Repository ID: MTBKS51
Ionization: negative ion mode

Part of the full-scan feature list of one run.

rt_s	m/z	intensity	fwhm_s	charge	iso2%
723	178.837	5.1e0	4	-	-
723	101.928	5.1e0	3	-	-
724	134.888	3.0e1	4	-	-
724	214.817	8.1e0	9	-	-
724	243.796	4.1e0	3	-	-
724	138.876	1.8e1	4	-	-
725	161.865	1.6e1	4	-	-
726	117.927	2.2e1	13	-	-
726	405.268	1.8e1	10	-	-
726	176.832	1.4e1	3	-	-
726	158.851	7.1e0	4	-	-
726	137.007	2.7e1	5	-	-
727	195.807	4.2e1	3	-	-
727	136.874	2.5e1	7	-	-
727	141.872	1.1e1	5	-	-
727	162.985	5.4e0	4	-	-
727	126.889	5.7e0	5	-	-
727	179.846	5.1e0	3	-	-
728	199.804	3.4e1	8	-	-
728	322.770	5.1e0	5	-	-
729	195.811	5.4e1	16	-	-
729	180.863	1.5e1	6	-	-
729	112.989	1.1e1	6	-	-
729	318.736	1.3e1	4	-	-
730	178.979	1.1e1	4	-	-
730	128.937	4.1e0	4	-	-
731	138.869	1.8e1	4	-	-
732	174.830	4.2e1	38	-	-
732	164.838	2.1e1	4	-	-
733	161.863	1.3e1	4	-	-
733	178.865	1.1e1	6	-	-
733	139.871	4.1e0	3	-	-
733	381.234	6.1e0	7	-	-
734	117.929	2.2e1	5	-	-
734	102.952	1.3e1	6	-	-
734	114.937	1.1e1	7	-	-
734	103.927	5.1e0	6	-	-
735	160.843	5.4e1	19	-	-
735	206.967	6.1e0	4	-	-
736	199.807	3.1e1	4	-	-
736	311.167	1.3e1	10	-	-
736	143.872	9.1e0	4	-	-
736	145.929	6.1e0	12	-	-
736	161.867	1.4e1	4	-	-
736	162.981	9.1e0	7	-	-
737	118.989	5.1e0	9	-	-
737	134.891	3.7e1	4	-	-
737	137.008	3.2e1	6	-	-
738	141.870	1.0e1	4	-	-
738	159.867	7.1e0	4	-	-
739	118.994	9.1e0	4	-	-
739	178.978	6.7e0	3	-	-
739	485.281	4.3e1	19	-	-
739	199.803	2.9e1	10	-	-
740	201.796	7.3e0	3	-	-
741	138.875	2.1e1	4	-	-
741	101.928	6.1e0	4	-	-
741	178.859	1.4e1	2	-	-
741	153.878	6.1e0	4	-	-
742	168.837	6.0e1	41	-	-
742	142.873	6.1e0	4	-	-
742	405.272	1.7e1	4	-	-
743	137.009	3.0e1	8	-	-
743	173.865	6.4e0	5	-	-
743	182.865	6.4e0	4	-	-
743	117.924	1.8e1	6	-	-
744	159.873	1.0e1	3	-	-
744	134.891	4.0e1	4	-	-
744	207.838	6.1e0	7	-	-
745	146.937	1.0e1	2	-	-
745	138.867	1.5e1	3	-	-
746	161.869	1.3e1	6	-	-
746	184.854	7.1e0	4	-	-
747	311.171	3.2e1	7	-	-
747	102.951	1.1e1	5	-	-
747	112.982	7.1e0	17	-	-
747	178.977	6.1e0	5	-	-
747	134.983	4.1e0	6	-	-
747	127.870	1.5e1	3	-	-
747	206.826	1.0e1	12	-	-
747	146.928	9.1e0	3	-	-
748	138.872	2.1e1	7	-	-
748	117.929	2.0e1	13	-	-
749	195.812	4.7e1	10	-	-
749	178.862	1.6e1	4	-	-
749	144.903	5.1e0	4	-	-
749	137.011	3.2e1	8	-	-
750	176.828	1.6e1	6	-	-
751	141.867	1.0e1	7	-	-
751	324.755	1.0e1	6	-	-
751	118.927	8.1e0	8	-	-
752	102.946	1.6e1	4	-	-
752	293.178	6.1e0	6	-	-
753	197.811	5.8e1	6	-	-
753	103.919	8.1e0	5	-	-
754	311.166	2.3e1	7	-	-
754	177.856	4.1e0	4	-	-
754	151.877	4.1e0	5	-	-
755	161.867	1.2e1	6	-	-
755	140.866	1.1e1	4	-	-
755	134.988	7.1e0	5	-	-
755	418.961	5.0e0	4	-	-
756	138.872	2.4e1	4	-	-
756	183.013	9.5e0	5	-	-
757	102.914	6.8e0	3	-	-
758	210.822	9.9e0	3	-	-
759	136.875	3.1e1	6	-	-
759	103.918	6.4e0	5	-	-
759	127.870	1.5e1	3	-	-
759	208.822	7.1e0	5	-	-
760	486.292	1.8e1	3	-	-
760	180.866	1.5e1	5	-	-
760	146.928	7.1e0	3	-	-
760	117.925	2.8e1	5	-	-
760	125.874	2.1e1	23	-	-
760	104.911	7.0e0	3	-	-
760	153.872	6.6e0	4	-	-
761	138.869	1.8e1	8	-	-
761	197.807	6.2e1	6	-	-
761	141.871	8.9e0	3	-	-
761	162.983	8.1e0	5	-	-
762	117.931	2.2e1	4	-	-
762	164.839	2.0e1	20	-	-
762	314.730	1.2e1	6	-	-
762	114.930	6.5e0	10	-	-
762	485.280	6.3e1	8	-	-
762	100.930	2.6e1	7	-	-
762	102.947	1.8e1	3	-	-
762	318.724	1.5e1	4	-	-
763	162.839	4.4e1	12	-	-
763	160.842	5.4e1	28	-	-
764	162.841	5.1e1	17	-	-
764	243.801	8.1e0	3	-	-
764	122.895	6.0e0	4	-	-
765	135.903	6.0e0	5	-	-
766	326.762	1.1e1	5	-	-
766	145.933	1.0e1	4	-	-
767	487.286	5.1e0	4	-	-
767	200.857	8.1e0	4	-	-
768	199.806	2.5e1	4	-	-
769	299.258	2.1e1	4	-	-
769	318.738	1.1e1	4	-	-
769	162.973	5.1e0	5	-	-
769	486.283	3.0e1	11	-	-
769	178.832	7.4e0	3	-	-
770	311.169	2.5e1	8	-	-
770	637.160	5.8e0	5	-	-
771	137.008	3.1e1	18	-	-
771	316.731	1.5e1	2	-	-
771	314.719	4.1e0	4	-	-
772	250.144	1.3e1	5	-	-
772	118.934	7.1e0	5	-	-
772	299.250	1.4e1	5	-	-
772	265.149	1.3e1	5	-	-
772	114.927	6.1e0	3	-	-
773	134.888	4.3e1	4	-	-
773	161.867	1.4e1	6	-	-
773	328.751	5.1e0	4	-	-
773	178.867	1.4e1	5	-	-
774	174.828	4.3e1	20	-	-
774	180.855	8.1e0	5	-	-
774	118.917	5.6e0	5	-	-
774	199.807	3.0e1	9	-	-
774	201.802	9.1e0	5	-	-
774	395.239	5.1e0	4	-	-
775	136.875	3.5e1	5	-	-
775	206.825	9.1e0	7	-	-
775	112.985	9.1e0	8	-	-
775	195.814	4.6e1	10	-	-
776	405.265	2.3e1	9	-	-
776	134.986	4.1e0	5	-	-
776	486.276	2.6e1	5	-	-
776	206.975	7.1e0	6	-	-
777	176.830	1.7e1	3	-	-
777	173.831	1.2e1	5	-	-
777	162.981	1.0e1	5	-	-
777	128.922	5.8e0	7	-	-
778	179.843	7.1e0	9	-	-
778	297.727	6.1e0	5	-	-
779	117.925	2.1e1	13	-	-
779	125.877	1.4e1	5	-	-
779	182.853	1.4e1	3	-	-
779	140.867	9.1e0	4	-	-
779	306.751	6.3e0	8	-	-
779	137.010	3.0e1	25	-	-
780	113.931	5.8e0	4	-	-
780	134.989	8.1e0	8	-	-
781	169.881	5.1e0	5	-	-
781	174.830	5.1e1	11	-	-
781	162.840	4.3e1	13	-	-
781	136.876	3.8e1	13	-	-
781	164.834	1.4e1	7	-	-
781	118.904	1.1e1	5	-	-
782	311.168	2.2e1	6	-	-
782	178.867	1.6e1	7	-	-
782	451.334	9.1e0	6	-	-
782	177.841	4.1e0	5	-	-
783	146.936	6.1e0	5	-	-
783	102.911	5.1e0	6	-	-
784	176.827	1.6e1	6	-	-
